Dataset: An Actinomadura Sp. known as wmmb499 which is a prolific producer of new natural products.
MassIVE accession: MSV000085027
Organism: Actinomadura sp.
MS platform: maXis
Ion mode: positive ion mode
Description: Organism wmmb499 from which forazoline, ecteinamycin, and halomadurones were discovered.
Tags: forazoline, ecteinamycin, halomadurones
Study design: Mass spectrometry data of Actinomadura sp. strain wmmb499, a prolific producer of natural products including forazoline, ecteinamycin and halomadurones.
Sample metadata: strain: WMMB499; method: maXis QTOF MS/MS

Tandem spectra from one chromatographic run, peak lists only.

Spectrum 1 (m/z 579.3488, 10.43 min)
<pre>
  221.153;1
  239.163;1
  307.188;1
  349.234;1
  377.229;1
  379.244;2
  395.240;27
  396.243;6
  397.244;1
  423.234;2
  424.236;1
  577.332;1
  579.349;100
</pre>

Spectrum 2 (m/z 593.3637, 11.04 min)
<pre>
  195.138;1
  221.153;1
  321.203;1
  363.249;1
  391.244;2
  395.187;1
  409.255;28
  410.258;7
  411.261;1
  437.249;2
  486.328;1
  593.364;100
</pre>

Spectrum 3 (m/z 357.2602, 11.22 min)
<pre>
  147.117;2
  159.117;2
  165.093;2
  357.260;100
</pre>

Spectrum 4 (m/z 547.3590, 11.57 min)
<pre>
  273.044;38
  275.041;23
  363.250;100
  364.253;22
  545.330;7
</pre>

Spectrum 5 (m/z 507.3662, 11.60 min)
<pre>
  227.200;10
  273.044;4
  283.225;4
  503.354;100
  504.357;73
  505.313;4
  505.360;20
</pre>

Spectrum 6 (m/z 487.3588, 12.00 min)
<pre>
  150.058;2
  160.043;3
  161.027;1
  162.022;3
  177.033;6
  179.037;12
  180.041;1
  183.062;1
  218.048;1
  236.059;1
  239.236;3
  256.263;53
  257.266;9
  265.140;1
  280.263;2
  282.278;1
  283.150;1
  284.240;1
  298.273;4
  308.258;3
  312.235;2
  313.273;1
  316.266;1
  371.258;1
  383.289;1
  388.287;1
  398.272;2
  487.359;100
</pre>

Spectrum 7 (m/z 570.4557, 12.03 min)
<pre>
  177.112;43
  197.078;10
  297.239;19
  311.257;14
  421.236;13
  495.109;13
  520.239;12
  538.249;100
  539.252;30
  540.249;10
  544.266;10
</pre>

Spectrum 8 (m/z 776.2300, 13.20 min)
<pre>
  147.066;5
  149.045;5
  207.032;5
  223.063;20
  224.064;4
  225.043;8
  266.999;15
  281.051;23
  282.051;6
  285.009;17
  286.010;4
  297.082;5
  299.061;29
  300.062;7
  341.017;29
  342.018;8
  343.015;5
  355.069;100
  356.070;28
  357.067;17
  358.067;4
  359.027;22
  360.028;8
  361.025;4
  371.100;9
  415.035;5
  429.087;13
  430.088;5
</pre>

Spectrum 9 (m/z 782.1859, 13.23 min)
<pre>
  223.063;24
  225.060;12
  268.000;11
  281.051;20
  285.009;16
  299.061;27
  300.061;15
  301.059;14
  341.017;24
  342.017;14
  343.015;13
  355.069;54
  356.070;49
  357.067;45
  358.067;14
  359.027;19
  360.027;16
  361.027;11
  393.296;11
  413.265;19
  441.295;21
  509.455;17
  523.470;14
  745.592;18
  746.597;20
  777.618;17
  778.620;19
  782.186;100
</pre>

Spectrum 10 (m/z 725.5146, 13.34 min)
<pre>
  337.234;13
  339.156;7
  411.200;17
  413.265;9
  429.211;11
  437.248;12
  447.221;13
  467.372;9
  469.276;10
  489.354;16
  521.380;12
  661.463;38
  662.466;14
  689.530;8
  690.530;7
  691.473;36
  692.476;17
  693.488;100
  694.492;37
  695.494;12
  721.181;8
  721.555;13
  722.183;10
  722.561;7
  723.181;13
  723.496;9
  723.590;30
  725.514;77
</pre>

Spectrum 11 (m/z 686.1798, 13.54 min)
<pre>
  197.079;6
  207.032;8
  223.063;52
  225.043;21
  227.128;6
  237.079;7
  266.999;17
  281.050;44
  282.051;10
  285.009;15
  299.061;70
  300.062;13
  301.060;8
  339.156;9
  341.017;13
  355.069;100
  356.070;27
  357.067;18
  359.028;10
  371.162;14
  405.321;16
  413.265;6
  429.087;11
  441.296;13
  657.601;21
  658.602;8
  683.628;17
  684.632;9
</pre>

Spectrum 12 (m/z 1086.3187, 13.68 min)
<pre>
  147.065;6
  221.084;7
  223.063;8
  225.043;6
  237.079;53
  238.079;13
  239.094;11
  266.999;7
  281.051;17
  285.009;16
  299.061;34
  300.061;8
  341.017;28
  342.018;6
  355.069;100
  356.069;35
  357.067;21
  359.027;29
  360.028;10
  361.025;7
  371.100;19
  371.162;6
  372.101;8
  415.036;8
  429.087;29
  430.087;12
  431.086;9
  441.297;7
</pre>

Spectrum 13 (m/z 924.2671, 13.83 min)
<pre>
  149.045;4
  223.063;12
  225.043;7
  237.079;8
  239.094;4
  266.999;9
  281.051;16
  285.009;14
  286.010;5
  299.061;23
  300.062;7
  341.017;27
  342.018;8
  343.015;4
  355.069;100
  356.070;32
  357.067;18
  358.067;5
  359.028;28
  360.027;8
  361.026;5
  371.100;16
  372.100;6
  415.035;5
  429.087;24
  430.088;10
  431.087;7
  922.007;44
</pre>

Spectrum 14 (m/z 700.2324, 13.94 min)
<pre>
  147.066;4
  207.032;5
  223.063;25
  224.065;4
  225.043;12
  266.999;19
  267.999;5
  281.051;26
  282.052;5
  283.048;4
  285.009;26
  286.010;7
  297.082;5
  299.061;39
  300.062;9
  301.059;5
  341.017;26
  342.018;8
  343.015;5
  355.069;100
  356.070;35
  357.067;19
  358.067;6
  359.028;27
  360.027;7
  361.025;5
  371.100;7
  429.088;9
</pre>

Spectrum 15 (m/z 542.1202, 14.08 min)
<pre>
  147.066;11
  148.067;3
  149.045;9
  149.063;4
  151.042;4
  221.085;3
  223.081;3
  239.095;3
  281.051;18
  282.051;12
  283.048;26
  284.049;7
  299.061;21
  300.062;15
  301.059;27
  302.060;8
  303.057;3
  326.965;4
  327.965;3
  328.963;8
  329.963;3
  343.015;4
  345.975;3
  346.973;6
  361.025;3
  417.033;8
  418.033;4
  542.120;100
</pre>

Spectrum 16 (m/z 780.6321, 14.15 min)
<pre>
  178.107;3
  441.298;3
  498.377;3
  509.455;2
  521.379;2
  537.488;2
  745.591;3
  746.597;3
  776.605;3
  777.401;2
  777.619;4
  778.621;3
  780.632;100
</pre>

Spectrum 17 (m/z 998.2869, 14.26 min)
<pre>
  221.084;5
  223.064;10
  225.043;6
  239.095;4
  266.999;9
  281.051;17
  282.051;4
  285.009;14
  297.082;4
  299.061;23
  300.062;6
  341.017;29
  342.018;8
  343.015;6
  355.069;100
  356.070;31
  357.067;17
  358.068;4
  359.028;28
  360.028;8
  361.026;5
  371.100;21
  372.101;6
  415.036;5
  429.088;27
  430.088;9
  431.086;6
  445.119;4
</pre>

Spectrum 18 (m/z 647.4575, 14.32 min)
<pre>
  147.117;3
  181.084;2
  189.164;3
  211.095;2
  237.109;2
  291.113;5
  347.176;12
  348.181;3
  385.228;3
  403.237;2
  441.291;24
  442.294;9
  591.395;6
  592.400;2
  615.506;2
  619.454;2
  645.540;2
  645.577;2
  647.457;100
</pre>

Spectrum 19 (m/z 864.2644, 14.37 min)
<pre>
  147.066;4
  221.084;5
  223.064;8
  225.043;5
  237.079;51
  238.080;10
  239.078;4
  239.094;4
  266.999;11
  281.051;17
  282.051;5
  285.009;15
  299.061;23
  300.062;6
  341.017;23
  342.018;7
  343.015;5
  355.069;100
  356.070;33
  357.067;19
  359.028;23
  360.028;7
  361.026;4
  371.101;11
  415.036;6
  429.088;16
  430.088;7
  431.086;5
</pre>

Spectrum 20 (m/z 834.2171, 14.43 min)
<pre>
  147.066;5
  207.032;6
  223.063;25
  224.064;6
  225.043;12
  239.095;4
  266.998;16
  281.050;24
  282.051;7
  285.009;20
  286.009;5
  297.082;5
  299.061;33
  300.062;8
  301.059;6
  341.017;18
  342.018;6
  355.069;100
  356.070;35
  357.067;17
  358.068;5
  359.027;18
  360.028;6
  361.025;4
  371.100;12
  372.100;4
  429.088;10
  430.088;5
</pre>

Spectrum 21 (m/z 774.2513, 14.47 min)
<pre>
  147.066;4
  207.032;3
  223.064;13
  225.043;8
  237.079;4
  266.999;15
  281.051;19
  282.051;5
  285.009;21
  286.010;5
  297.082;4
  299.061;26
  300.062;7
  301.059;4
  341.017;27
  342.017;8
  343.015;5
  355.069;100
  356.070;33
  357.067;18
  358.068;4
  359.027;26
  360.028;7
  361.026;4
  371.100;9
  372.101;3
  429.088;13
  430.088;5
</pre>

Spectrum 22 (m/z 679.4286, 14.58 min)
<pre>
  197.078;1
  237.079;2
  283.262;1
  399.117;3
  400.120;2
  405.321;3
  406.323;2
  407.317;1
  455.180;21
  456.182;7
  457.181;2
  495.264;4
  496.268;1
  511.242;100
  512.245;35
  513.244;8
  514.245;1
  551.327;4
  552.331;2
  567.305;4
  568.309;2
  607.390;3
  608.394;2
  647.485;2
  657.599;2
  658.603;2
  659.604;2
  677.493;1
</pre>

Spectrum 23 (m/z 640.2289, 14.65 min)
<pre>
  181.083;3
  223.063;3
  237.079;100
  238.080;21
  239.077;12
  283.263;5
  311.096;6
  311.294;3
  387.311;4
  405.321;16
  406.324;7
  413.265;3
  441.297;6
</pre>

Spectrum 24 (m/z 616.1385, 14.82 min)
<pre>
  221.084;11
  222.085;8
  223.082;9
  239.095;16
  240.095;7
  241.093;7
  266.998;13
  267.999;9
  268.996;17
  281.050;9
  282.051;6
  283.047;9
  285.009;15
  286.009;10
  287.007;11
  288.007;5
  299.062;13
  300.062;6
  301.059;11
  355.069;20
  356.070;21
  357.067;38
  358.068;18
  359.064;6
  402.982;8
  441.297;5
  540.004;10
  616.139;100
</pre>

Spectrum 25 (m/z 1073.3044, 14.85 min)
<pre>
  221.084;7
  223.063;11
  225.043;6
  239.095;7
  266.999;7
  281.051;15
  285.009;10
  297.082;6
  299.062;27
  300.062;7
  341.018;22
  342.018;7
  343.016;5
  355.070;100
  356.070;34
  357.068;21
  358.068;5
  359.028;26
  360.028;12
  361.026;6
  371.101;22
  372.101;7
  373.098;5
  415.036;7
  429.088;36
  430.088;12
  431.086;9
  445.120;7
</pre>

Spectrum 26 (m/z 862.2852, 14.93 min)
<pre>
  163.061;2
  223.064;3
  225.044;2
  237.079;100
  238.080;22
  239.077;11
  240.079;2
  283.018;6
  299.062;2
  311.097;6
  312.097;2
  355.067;3
  441.297;5
  579.533;3
  857.756;4
  858.756;4
  859.700;2
</pre>

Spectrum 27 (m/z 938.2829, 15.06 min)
<pre>
  221.084;5
  223.063;8
  225.043;6
  237.079;61
  238.080;11
  239.077;5
  239.094;7
  266.998;10
  281.050;17
  282.051;4
  285.009;18
  299.061;24
  300.062;7
  341.017;24
  342.017;8
  343.015;4
  355.069;100
  356.069;34
  357.067;18
  359.028;29
  360.028;9
  361.026;8
  371.100;16
  372.100;5
  415.036;7
  429.088;33
  430.088;12
  431.086;6
</pre>

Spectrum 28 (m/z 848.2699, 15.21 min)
<pre>
  147.066;4
  221.084;5
  223.063;13
  225.042;9
  237.079;6
  266.999;14
  281.051;16
  285.009;21
  286.009;5
  297.082;4
  299.061;24
  300.063;6
  341.017;25
  342.017;9
  343.015;4
  355.069;100
  356.070;40
  357.067;22
  358.068;5
  359.028;26
  360.029;8
  361.026;6
  371.101;12
  372.103;5
  415.036;4
  429.088;15
  430.089;7
  431.085;5
</pre>

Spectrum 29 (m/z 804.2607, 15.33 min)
<pre>
  163.061;2
  207.068;2
  221.084;1
  223.063;2
  225.043;1
  237.079;100
  238.080;20
  239.077;11
  240.078;2
  283.017;1
  299.062;1
  311.097;7
  312.098;2
  313.096;1
  355.069;1
  523.471;1
  537.486;1
  545.454;1
  799.749;1
  800.752;1
  801.690;4
  802.694;2
</pre>

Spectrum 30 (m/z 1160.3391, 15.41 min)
<pre>
  147.066;6
  221.084;8
  223.063;8
  225.042;7
  237.079;54
  238.080;10
  239.077;5
  239.094;11
  266.998;8
  281.051;18
  285.009;10
  299.061;27
  300.062;7
  341.017;23
  342.017;7
  355.069;100
  356.070;33
  357.067;21
  359.028;25
  360.028;8
  361.026;5
  371.100;28
  372.101;9
  415.036;8
  429.088;39
  430.088;16
  431.086;9
  445.118;8
</pre>
